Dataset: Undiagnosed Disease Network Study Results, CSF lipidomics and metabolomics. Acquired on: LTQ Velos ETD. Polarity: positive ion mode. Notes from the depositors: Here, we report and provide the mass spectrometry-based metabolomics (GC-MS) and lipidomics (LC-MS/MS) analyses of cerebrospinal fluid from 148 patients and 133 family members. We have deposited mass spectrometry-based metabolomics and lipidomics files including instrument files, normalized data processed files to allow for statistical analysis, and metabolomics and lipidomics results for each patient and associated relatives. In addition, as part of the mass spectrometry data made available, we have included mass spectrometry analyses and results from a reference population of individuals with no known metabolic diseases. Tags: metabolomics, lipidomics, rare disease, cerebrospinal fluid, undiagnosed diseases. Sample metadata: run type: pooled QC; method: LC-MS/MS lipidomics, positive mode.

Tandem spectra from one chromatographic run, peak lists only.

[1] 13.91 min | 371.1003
VS, >50%: m/z 266.9990	285.0096	355.0701
M, 4-15%: m/z 149.0448	268.9772	281.0518
W, <4%: m/z 91.0569	108.8868	299.0612	324.9704	339.0386

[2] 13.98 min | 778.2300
VS, >50%: m/z 743.0937
S, 15-50%: m/z 373.1549	505.1564
M, 4-15%: m/z 281.0606	282.0648	355.1494	357.1282	371.1071	429.2296	431.2045	445.1329	446.1193	447.1578	503.0853	504.1488	520.1496	521.1228	741.6031

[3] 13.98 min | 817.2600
VS, >50%: m/z 282.9777
S, 15-50%: m/z 535.4348	557.4893
M, 4-15%: m/z 575.5016
W, <4%: m/z 265.1286	429.1785	529.2148	547.3061	591.5076	655.1385	761.6666	799.5768

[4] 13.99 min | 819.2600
VS, >50%: m/z 283.0672
S, 15-50%: m/z 284.0960	557.2422
M, 4-15%: m/z 222.0191	265.8608	431.4459	481.4283	492.2667	536.0786	537.5598	538.6230	558.4913	559.4858	611.6191	755.2313	761.5046	763.2917	783.3757

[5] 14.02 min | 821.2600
VS, >50%: m/z 282.9985	285.1440	549.4416	561.4233	736.3835	761.3107	803.6129
S, 15-50%: m/z 284.1124	286.1148	292.8506	377.1295	560.4480	677.1094	684.0562	763.5728	765.4878	769.4951	785.9651

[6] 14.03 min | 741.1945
VS, >50%: m/z 281.1082	429.0077	503.0990	683.4503	723.5123	725.0953
S, 15-50%: m/z 355.0561	415.0828	495.4581	496.5344	562.9154	651.1588	655.9703	681.1534	682.5872	696.9119	705.1807	722.5230

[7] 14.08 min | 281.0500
VS, >50%: m/z 207.1920	263.2791
S, 15-50%: m/z 150.0750	205.1501	206.1639	245.2684
M, 4-15%: m/z 81.1052	105.0196	149.1432	179.0518	191.1894	221.1022	223.2597	238.9785	244.2436	246.1398	264.8848
W, <4%: m/z 217.0629

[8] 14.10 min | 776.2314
VS, >50%: m/z 741.0593
S, 15-50%: m/z 355.0447	371.0345	429.0372	445.0554	503.0721
M, 4-15%: m/z 223.1274	281.1190	297.1138	389.0941	519.0908
W, <4%: m/z 207.0384	267.0088	299.0270	725.1917	739.3160	758.4704	767.4019

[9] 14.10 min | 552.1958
VS, >50%: m/z 355.0699
S, 15-50%: m/z 221.0842	223.0636	266.9995	281.0508	341.0162
M, 4-15%: m/z 149.0439	207.0315	225.0418	282.8730	285.0098	299.0617	315.8600	342.1811	429.0894	447.2258
W, <4%: m/z 92.0193	244.1978

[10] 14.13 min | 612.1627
VS, >50%: m/z 147.0656	149.0448
S, 15-50%: m/z 221.0844	223.0635	281.0509	341.0171	355.0699	400.9848	475.0028
M, 4-15%: m/z 167.0554	207.0321	225.0431	299.0613	359.0276	418.9948	458.9728
W, <4%: m/z 267.0012	324.9862

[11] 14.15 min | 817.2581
VS, >50%: m/z 282.9817
S, 15-50%: m/z 535.4479	557.4319
M, 4-15%: m/z 264.9187	575.4732	799.5190
W, <4%: m/z 536.3908	547.2427	609.3913	732.2331	744.5102	757.3453	758.9106	759.6264	781.3527	800.7210

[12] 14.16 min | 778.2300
VS, >50%: m/z 743.2336
S, 15-50%: m/z 371.0760	373.0527	504.2769	505.0165	742.2292	761.5391
M, 4-15%: m/z 184.0670	281.0015	355.1504	357.2412	430.9078	445.1136	447.1298	503.1749	520.1641	672.5461	720.1020

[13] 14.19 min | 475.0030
VS, >50%: m/z 459.0044
S, 15-50%: m/z 359.2579	415.3480	417.2531	418.3385	419.3279	438.9840	456.1692	457.3525	460.0194
M, 4-15%: m/z 205.0255	264.2159	289.2646	340.8692	355.2023	357.2854	374.3426	407.4692

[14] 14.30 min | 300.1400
VS, >50%: m/z 283.2719
S, 15-50%: m/z 240.9472	264.2165	282.2985
M, 4-15%: m/z 93.0896	129.1182	160.8229	170.9760	209.2495	240.0502	242.1561	244.9871	256.0671	263.1988	265.1889	281.2342
W, <4%: m/z 194.2265	202.2125

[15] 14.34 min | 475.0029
VS, >50%: m/z 475.0035
M, 4-15%: m/z 357.1481	458.9746
W, <4%: m/z 111.0139	139.8611	157.9344	229.1422	249.9799	320.3331	464.1858

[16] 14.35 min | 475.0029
VS, >50%: m/z 415.2181	419.3009	457.4355
S, 15-50%: m/z 356.9733	360.3601	401.1273	414.3860	416.3080	417.3534	439.0522	456.3145	459.0294	466.2069
M, 4-15%: m/z 148.8712	241.0692	289.3427	386.1055	431.0663

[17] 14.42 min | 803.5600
VS, >50%: m/z 219.1568	220.1398	786.3873
S, 15-50%: m/z 221.1175
M, 4-15%: m/z 203.0951	204.1261	730.4623	785.1888
W, <4%: m/z 269.1139	505.1474	560.6299	561.3691	562.1940	618.2488	674.4005	728.6252	729.4973	784.0008

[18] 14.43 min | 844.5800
VS, >50%: m/z 487.4583	626.2908	758.6495	806.3134	825.5011	826.4636
S, 15-50%: m/z 520.5793	564.7801	601.5499	696.9033	730.6912	757.3835	759.6092	788.5224	799.7236	808.7194	817.0132	835.6403

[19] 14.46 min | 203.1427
VS, >50%: m/z 121.1360	142.9671	175.2188	185.1989
S, 15-50%: m/z 119.0798	123.1571	145.1410	161.1243	192.9823
M, 4-15%: m/z 57.0377	69.0154	95.1170	147.0587	156.1326	159.1850	170.1169	195.2152

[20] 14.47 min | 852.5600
VS, >50%: m/z 765.4161	834.3624
S, 15-50%: m/z 465.3040	639.4205	796.3512
M, 4-15%: m/z 552.3586	634.4703	764.7723	778.2995	794.2323
W, <4%: m/z 447.0169	551.3131	617.4421	635.2730	736.7914	756.3898	767.6971	792.5391

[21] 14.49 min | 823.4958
VS, >50%: m/z 823.4874
S, 15-50%: m/z 339.2898	465.2972	639.4382
M, 4-15%: m/z 227.0676	401.2079	766.4443	767.4384
W, <4%: m/z 127.0156	300.1313	309.2808	318.1409	518.2930	519.2938	548.2766	604.3317	605.3208	669.5590

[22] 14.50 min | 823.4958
VS, >50%: m/z 765.3989
S, 15-50%: m/z 465.2543	639.4282
W, <4%: m/z 518.2620	604.2732	605.3409	766.4433	767.4964	823.4971

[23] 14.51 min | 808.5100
VS, >50%: m/z 808.5145
M, 4-15%: m/z 152.0068	370.1737	371.1769	589.3447	590.3474
W, <4%: m/z 153.0105	219.1744	220.1776	241.1565	242.1599	372.1797	588.3409

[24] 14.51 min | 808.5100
VS, >50%: m/z 589.3680	590.3403
S, 15-50%: m/z 370.1805	371.1717	588.3688
M, 4-15%: m/z 241.1575	242.2216	372.1518
W, <4%: m/z 243.1538

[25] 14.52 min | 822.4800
VS, >50%: m/z 604.2528	766.4448
S, 15-50%: m/z 300.0767	386.0687	518.3334
M, 4-15%: m/z 343.1634	764.7073	765.7220	805.5889
W, <4%: m/z 330.1594	516.9969	548.2689	622.3989	755.0222	761.7524	763.9779	803.4795	804.4552

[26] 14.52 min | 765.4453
VS, >50%: m/z 127.0154	227.0681	245.0938	339.2892	401.2088	465.2972	639.4383
S, 15-50%: m/z 189.0311	309.2786
M, 4-15%: m/z 197.0576	241.0629	464.4679	527.2144	765.4366
W, <4%: m/z 179.0467	196.0474	301.1554	465.4755

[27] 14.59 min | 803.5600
VS, >50%: m/z 219.1160	220.1235	786.2940
S, 15-50%: m/z 221.1165
M, 4-15%: m/z 203.0749	204.1666	730.5100	784.7831
W, <4%: m/z 560.1546	561.2420	562.3099	618.3221	672.4161	673.3529	674.5079	728.8046	729.8486	786.9485

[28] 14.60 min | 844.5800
VS, >50%: m/z 844.5723
S, 15-50%: m/z 591.2554	626.3453	703.9979	782.5486	786.2900	787.4014	826.4890
M, 4-15%: m/z 311.0847	390.1614	406.2617	708.6984	725.5266	731.1942	767.7708	783.7208	788.2726	809.0541

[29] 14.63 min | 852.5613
VS, >50%: m/z 765.6312	767.0541	794.4581	834.4133	835.4247
S, 15-50%: m/z 508.4002	575.7111	639.3546	646.1956	731.5638	768.3716	792.8250	795.3010	796.4539	808.4716	814.8915	816.5117	826.0770

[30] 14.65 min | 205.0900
VS, >50%: m/z 200.0169	205.0868
S, 15-50%: m/z 130.9398	156.9053
